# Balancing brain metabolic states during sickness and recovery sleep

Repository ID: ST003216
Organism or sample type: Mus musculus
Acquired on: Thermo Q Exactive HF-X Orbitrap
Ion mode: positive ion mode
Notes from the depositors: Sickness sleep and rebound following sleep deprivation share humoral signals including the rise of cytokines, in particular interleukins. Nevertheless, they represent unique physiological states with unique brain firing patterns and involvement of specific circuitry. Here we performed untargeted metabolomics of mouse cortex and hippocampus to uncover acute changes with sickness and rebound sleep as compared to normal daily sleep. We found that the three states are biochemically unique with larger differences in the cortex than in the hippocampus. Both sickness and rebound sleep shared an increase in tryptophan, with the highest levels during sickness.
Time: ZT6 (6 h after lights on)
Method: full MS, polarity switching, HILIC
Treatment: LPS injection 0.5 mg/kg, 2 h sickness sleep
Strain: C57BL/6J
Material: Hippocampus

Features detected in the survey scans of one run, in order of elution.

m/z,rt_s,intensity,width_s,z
540.7423,978,2.9e5,10,-
678.6550,978,2.8e5,9,-
98.9258,978,2.7e5,15,-
510.6638,978,2.6e5,9,-
318.7835,978,2.5e5,11,-
79.9897,980,5.4e6,4,1
328.7945,980,3.1e6,17,-
171.1128,980,2.0e6,4,-
292.8367,980,1.4e6,17,-
390.7948,980,1.1e6,17,-
243.9806,980,1.0e6,17,-
490.7510,980,9.9e5,16,-
238.8756,980,9.2e5,11,-
422.7167,980,6.7e5,15,-
198.9228,980,4.8e5,18,-
94.9370,980,4.6e5,10,-
428.7508,980,4.4e5,15,-
576.7004,980,3.8e5,10,-
560.6287,980,3.2e5,13,-
504.6624,981,4.9e5,13,-
466.7067,981,3.9e5,15,-
492.7489,981,3.2e5,16,-
506.6606,981,3.1e5,13,-
392.7928,982,3.7e5,16,-
566.6626,982,2.9e5,13,-
152.1281,983,1.5e6,102,-
366.7503,983,1.3e6,16,-
590.7074,983,4.7e5,16,-
528.7070,983,2.6e5,17,-
194.0846,984,2.3e6,21,-
176.9670,984,3.7e5,23,-
135.1016,985,2.6e6,51,-
544.7122,985,4.0e5,12,-
580.6701,985,3.0e5,9,-
680.6259,985,2.6e5,9,-
642.6704,986,5.1e5,14,-
794.5894,986,3.7e5,8,-
742.6267,986,2.5e5,12,-
104.0706,987,2.4e6,11,-
542.7143,987,1.1e6,10,-
